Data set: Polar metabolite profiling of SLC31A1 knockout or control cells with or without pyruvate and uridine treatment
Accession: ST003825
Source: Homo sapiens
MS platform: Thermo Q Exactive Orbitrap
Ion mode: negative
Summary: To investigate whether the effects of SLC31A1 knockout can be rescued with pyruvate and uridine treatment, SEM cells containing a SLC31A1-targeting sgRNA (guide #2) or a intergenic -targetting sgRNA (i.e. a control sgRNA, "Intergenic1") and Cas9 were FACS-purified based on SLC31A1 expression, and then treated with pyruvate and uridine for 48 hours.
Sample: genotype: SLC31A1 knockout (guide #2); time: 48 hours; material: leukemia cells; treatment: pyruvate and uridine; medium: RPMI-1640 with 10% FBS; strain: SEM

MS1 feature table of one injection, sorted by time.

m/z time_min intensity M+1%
426.990 2.09 1.2e5 -
272.050 2.09 9.2e4 -
272.062 2.09 3.1e5 16
197.996 2.09 2.1e5 -
177.092 2.09 8.7e4 -
154.087 2.09 8.1e4 -
888.572 2.09 7.9e4 -
457.054 2.11 4.0e5 25
378.023 2.11 1.7e5 -
393.982 2.11 1.5e5 -
242.176 2.12 1.3e6 15
143.108 2.12 1.1e6 11
268.073 2.12 3.2e5 19
209.009 2.12 2.7e5 -
226.181 2.12 1.5e5 -
151.010 2.12 1.2e5 -
185.987 2.12 1.1e5 -
413.064 2.12 9.6e4 -
284.050 2.12 9.5e4 -
321.001 2.12 8.8e4 -
896.607 2.12 7.5e4 -
295.898 2.14 1.7e5 -
153.023 2.14 1.3e5 -
71.889 2.14 7.2e4 -
129.092 2.17 9.1e5 10
744.558 2.17 4.0e5 -
171.103 2.17 2.6e5 -
448.307 2.17 2.2e5 36
148.987 2.17 2.1e5 -
112.987 2.17 1.4e5 -
182.038 2.17 1.4e5 -
482.756 2.17 1.1e5 46
185.119 2.17 1.1e5 -
168.984 2.17 8.0e4 -
774.549 2.17 7.2e4 -
87.045 2.17 7.1e4 -
570.041 2.18 2.4e5 31
123.010 2.19 1.6e5 -
768.556 2.19 1.6e5 -
743.546 2.19 1.6e5 -
